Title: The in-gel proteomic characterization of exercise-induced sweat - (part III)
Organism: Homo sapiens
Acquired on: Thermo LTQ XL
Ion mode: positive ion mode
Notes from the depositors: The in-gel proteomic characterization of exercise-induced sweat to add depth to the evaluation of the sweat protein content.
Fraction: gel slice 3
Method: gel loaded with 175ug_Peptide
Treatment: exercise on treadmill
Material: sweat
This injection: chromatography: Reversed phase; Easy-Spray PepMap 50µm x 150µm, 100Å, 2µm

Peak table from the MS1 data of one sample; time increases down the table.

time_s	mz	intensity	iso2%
429	401.178	8.2e2	-
429	376.900	4.8e2	-
431	365.107	4.3e3	-
431	552.191	2.5e3	-
431	437.127	8.4e2	-
431	362.107	4.2e2	-
431	525.144	3.7e2	-
434	390.138	5.0e3	-
434	527.159	1.9e3	-
434	376.123	9.6e2	-
438	480.170	4.4e3	-
438	393.299	4.1e3	-
438	366.176	3.9e3	-
438	413.267	3.9e3	-
438	404.117	2.8e3	-
438	434.128	1.4e3	-
438	476.139	6.0e2	-
438	420.112	5.8e2	-
445	441.299	1.1e3	-
452	382.792	1.7e3	-
458	376.821	8.7e3	-
458	382.839	8.7e3	-
458	398.803	6.8e3	-
458	408.813	5.4e3	-
458	404.820	2.8e3	-
458	429.793	2.5e3	-
458	435.750	2.5e3	-
458	420.785	2.3e3	-
458	360.810	2.1e3	-
458	391.286	1.5e3	-
458	371.317	1.4e3	-
458	389.806	1.1e3	-
458	427.814	9.2e2	-
467	411.788	1.3e3	-
467	366.796	1.2e3	-
467	407.812	9.6e2	-
467	419.883	7.3e2	-
467	403.964	5.3e2	-
472	446.826	1.4e3	-
472	682.899	5.5e2	-
475	354.930	9.0e2	-
475	460.952	7.5e2	-
478	405.832	1.9e3	-
478	589.815	7.5e2	-
478	414.271	5.9e2	-
478	720.767	4.9e2	-
485	430.854	5.1e3	-
485	559.812	3.9e3	-
485	454.834	1.6e3	-
485	436.871	1.2e3	-
485	413.926	1.2e3	-
485	705.743	8.2e2	-
485	435.908	8.0e2	-
485	586.794	7.5e2	-
485	594.848	6.7e2	-
489	602.796	1.7e3	-
489	378.918	1.2e3	-
489	387.865	9.6e2	-
489	539.800	8.9e2	-
489	749.807	8.6e2	-
489	1521.796	6.7e2	-
489	361.891	6.3e2	-
491	472.904	1.6e3	-
491	637.778	1.3e3	-
491	1004.707	8.6e2	-
491	584.791	7.5e2	-
491	431.087	4.2e2	-
499	381.866	2.0e3	-
499	500.814	9.8e2	-
508	723.806	2.1e3	-
508	590.869	1.9e3	-
508	497.865	1.4e3	-
508	571.882	6.3e2	-
508	525.848	5.8e2	-
508	556.889	5.7e2	-
508	751.806	5.4e2	-
508	598.861	5.3e2	-
508	585.913	5.0e2	-
508	437.889	5.0e2	-
508	500.874	4.1e2	-
508	833.828	4.0e2	-
518	394.302	7.2e2	-
518	451.880	5.8e2	-
527	845.793	1.2e3	-
527	530.838	1.1e3	-
527	398.892	5.1e2	-
527	718.788	4.8e2	-
527	626.788	4.6e2	-
534	555.837	1.1e3	-
534	838.841	7.7e2	-
534	411.947	6.8e2	-
534	539.827	6.7e2	-
534	660.798	6.2e2	-
534	568.886	5.1e2	-
534	672.779	4.7e2	-
534	432.919	3.7e2	-
534	726.804	3.5e2	-
541	595.863	2.0e3	-
541	665.809	1.9e3	-
541	366.885	1.3e3	-
541	446.883	7.1e2	-
541	600.866	6.0e2	-
541	684.752	5.9e2	-
541	363.861	4.6e2	-
541	691.814	4.1e2	-
551	581.891	3.3e3	-
551	564.865	8.9e2	-
551	651.804	8.9e2	-
551	941.698	7.3e2	-
551	509.875	5.5e2	-
551	796.774	4.7e2	-
551	531.824	4.4e2	-
551	453.918	4.4e2	-
558	573.842	1.7e3	-
558	636.797	1.2e3	-
558	863.759	8.4e2	-
558	1163.670	7.3e2	-
558	629.762	7.3e2	-
558	614.781	7.2e2	-
558	487.877	6.9e2	-
558	485.863	6.7e2	-
558	748.817	5.7e2	-
558	477.860	4.9e2	-
558	602.830	4.5e2	-
565	649.788	2.4e3	-
565	452.864	1.1e3	-
565	655.790	7.5e2	-
565	717.807	7.5e2	-
565	853.788	6.9e2	-
565	662.815	6.8e2	-
565	624.789	6.7e2	-
565	613.873	6.5e2	-
565	711.824	5.0e2	-
565	373.901	4.7e2	-
565	435.907	4.7e2	-
565	736.796	4.3e2	-
574	448.878	8.6e3	-
574	350.886	1.6e3	-
574	755.744	1.3e3	-
574	417.886	1.3e3	-
574	611.811	1.2e3	-
574	779.747	8.9e2	-
574	447.882	8.1e2	-
574	595.883	7.8e2	-
574	611.835	7.5e2	-
574	615.789	7.0e2	-
574	593.805	6.8e2	-
574	548.900	6.8e2	-
574	784.747	6.5e2	-
574	479.855	6.3e2	-
574	1092.740	6.2e2	-
574	818.710	5.9e2	-
574	921.739	5.3e2	-
574	375.891	5.2e2	-
574	573.871	4.9e2	-
574	394.899	4.5e2	-
574	972.736	3.8e2	-
584	785.764	1.4e3	-
584	1098.757	8.8e2	-
584	722.776	8.7e2	-
584	1011.723	7.4e2	-
584	551.860	7.0e2	-
584	555.860	6.6e2	-
584	382.880	6.2e2	-
584	616.819	5.6e2	-
584	683.820	5.5e2	-
584	488.808	5.2e2	-
584	608.822	4.8e2	-
584	856.803	4.7e2	-
584	876.756	4.3e2	-
584	502.825	3.9e2	-
591	464.873	1.9e3	-
591	633.793	1.5e3	-
591	375.880	1.3e3	-
591	607.781	1.1e3	-
591	1017.740	7.2e2	-
591	620.836	6.9e2	-
591	1104.775	6.6e2	-
591	441.299	6.6e2	-
591	519.806	6.2e2	-
591	633.337	6.0e2	-
591	699.760	6.0e2	-
591	480.843	6.0e2	-
591	910.720	5.7e2	-
591	402.983	5.6e2	-
591	464.891	5.4e2	-
591	789.728	5.2e2	-
591	562.878	4.6e2	-
591	763.756	4.2e2	-
600	439.868	8.4e3	-
600	376.888	3.0e3	-
600	750.765	2.4e3	-
600	421.858	2.2e3	-
600	582.876	1.5e3	-
600	380.884	1.2e3	-
600	907.692	1.1e3	-
600	847.746	1.0e3	-
600	503.108	9.5e2	-
600	669.785	9.5e2	-
600	390.873	9.0e2	-
600	587.843	8.8e2	-
600	486.846	8.6e2	-
600	384.896	8.4e2	-
600	465.842	8.3e2	-
600	429.951	7.6e2	-
600	1108.712	7.3e2	-
600	653.751	7.3e2	-
600	878.722	7.1e2	-
600	807.801	6.8e2	-
600	362.861	6.8e2	-
600	984.770	6.3e2	-
600	772.795	5.9e2	-
600	504.791	5.8e2	-
600	857.787	5.7e2	-
600	715.748	5.3e2	-
600	543.776	5.3e2	-
600	809.782	5.1e2	-
600	590.827	3.9e2	-
600	435.847	3.6e2	-
608	625.785	5.4e3	-
608	434.907	3.6e3	-
608	416.902	2.6e3	-
608	506.837	2.2e3	-
608	843.769	1.6e3	-
608	468.850	1.5e3	-
608	773.755	1.5e3	-
608	357.875	1.3e3	-
608	612.842	1.2e3	-
608	605.842	1.2e3	-
608	736.823	9.1e2	-
608	515.829	9.0e2	-
608	732.754	8.0e2	-
608	902.712	7.3e2	-
608	1033.711	7.2e2	-
608	678.809	7.1e2	-
608	888.680	6.9e2	-
608	475.860	6.9e2	-
608	778.787	6.8e2	-
608	438.875	6.6e2	-
608	695.788	6.1e2	-
608	495.831	5.9e2	-
608	1020.676	5.9e2	-
608	893.756	5.1e2	-
608	376.860	4.7e2	-
608	604.779	4.5e2	-
608	612.890	4.3e2	-
618	553.855	8.6e3	-
618	440.870	7.8e3	-
618	487.824	3.6e3	-
618	457.873	3.6e3	-
618	714.811	3.1e3	-
618	399.876	2.5e3	-
618	705.801	2.0e3	-
618	596.847	1.9e3	-
618	637.779	1.3e3	-
618	1027.694	1.3e3	-
618	801.784	1.3e3	-
618	765.752	1.2e3	-
618	868.729	1.1e3	-
618	360.865	1.0e3	-
618	514.845	9.7e2	-
618	456.847	9.0e2	-
618	446.883	8.9e2	-
618	861.779	8.7e2	-
618	604.811	8.3e2	-
618	635.838	8.2e2	-
618	724.824	8.2e2	-
618	653.822	8.0e2	-
618	872.706	7.0e2	-
618	479.813	6.4e2	-
618	600.824	6.4e2	-
618	870.790	6.2e2	-
618	392.860	6.0e2	-
618	827.810	5.2e2	-
618	473.844	5.1e2	-
618	1156.652	5.1e2	-
626	535.850	5.2e3	-
626	606.773	3.5e3	-
626	711.771	2.7e3	-
626	627.823	2.5e3	-
626	470.874	2.2e3	-
626	368.876	2.0e3	-
626	517.790	1.6e3	-
626	459.869	1.3e3	-
626	767.791	1.2e3	-
626	513.813	1.1e3	-
626	360.907	1.0e3	-
626	901.730	8.3e2	-
626	884.703	7.8e2	-
626	645.797	7.5e2	-
626	495.808	7.5e2	-
626	387.865	7.0e2	-
626	663.798	6.8e2	-
626	1002.757	6.6e2	-
626	915.726	6.6e2	-
626	725.804	6.6e2	-
626	1043.667	6.5e2	-
626	736.776	6.4e2	-
626	492.863	6.4e2	-
626	598.785	6.1e2	-
626	621.805	5.9e2	-
626	1140.680	5.7e2	-
626	709.777	5.5e2	-
626	598.809	5.3e2	-
626	713.767	4.6e2	-
626	417.035	4.5e2	-
626	648.793	4.3e2	-
626	614.843	4.2e2	-
626	909.735	3.9e2	-
633	738.771	3.7e3	-
633	507.821	2.8e3	-
633	619.822	2.2e3	-
633	373.884	1.4e3	-
633	469.866	1.4e3	-
633	394.865	1.2e3	-
633	779.724	1.2e3	-
633	388.873	9.4e2	-
633	797.758	9.0e2	-
633	491.848	8.8e2	-
633	354.892	8.7e2	-
633	841.777	7.1e2	-
633	606.793	6.6e2	-
633	460.824	6.4e2	-
633	835.761	5.5e2	-
633	571.806	5.4e2	-
643	730.784	2.0e3	-
643	575.796	1.6e3	-
643	594.809	1.5e3	-
643	578.843	1.5e3	-
643	707.794	1.3e3	-
643	592.822	1.3e3	-
643	358.877	9.9e2	-
643	369.860	8.8e2	-
643	405.832	7.5e2	-
643	732.822	7.5e2	-
643	766.737	7.1e2	-
643	715.813	6.6e2	-
643	571.765	5.9e2	-
643	878.753	5.8e2	-
643	766.807	5.7e2	-
643	449.876	4.7e2	-
643	475.379	4.6e2	-
647	430.873	9.9e2	-
647	591.852	7.0e2	-
647	609.812	6.5e2	-
647	738.792	6.3e2	-
647	647.792	5.2e2	-
647	749.810	4.0e2	-
652	729.787	6.2e2	-
652	418.881	6.0e2	-
652	485.829	5.9e2	-
652	427.814	5.4e2	-
661	762.764	6.0e2	-
661	719.865	5.7e2	-
679	530.838	4.4e2	-
706	886.743	1.7e3	-
715	588.839	4.0e3	-
715	850.785	2.4e3	-
715	469.890	1.6e3	-
724	689.830	2.8e3	-
733	373.900	9.3e3	-
733	515.892	7.5e3	-
733	720.826	3.6e3	-
733	561.817	3.5e3	-
733	496.866	3.1e3	-
733	521.868	3.0e3	-
738	1033.712	4.5e3	-
738	857.742	3.1e3	-
739	428.919	2.2e4	-
739	572.866	1.8e4	-
739	554.855	1.2e4	-
739	702.805	5.5e3	-
739	552.937	4.9e3	-
739	619.807	3.7e3	-
739	660.876	3.7e3	-
739	897.735	3.6e3	-
739	693.805	3.2e3	-
739	556.888	3.1e3	-
739	536.832	3.0e3	-
739	772.768	2.7e3	-
741	430.854	5.6e3	-
741	1041.740	5.4e3	-
741	598.870	4.7e3	-
741	724.812	4.3e3	-
741	875.746	3.9e3	-
741	718.835	3.4e3	-
741	825.805	3.4e3	-
741	1148.702	3.2e3	-
741	582.804	3.0e3	-
748	700.825	7.1e3	-
748	557.832	5.8e3	-
748	846.790	5.2e3	-
748	1004.753	3.4e3	-
748	431.859	3.3e3	-
748	655.806	3.2e3	-
748	974.817	3.2e3	-
748	584.836	3.0e3	-
751	706.802	5.2e3	-
751	570.828	5.0e3	-
751	764.762	4.9e3	-
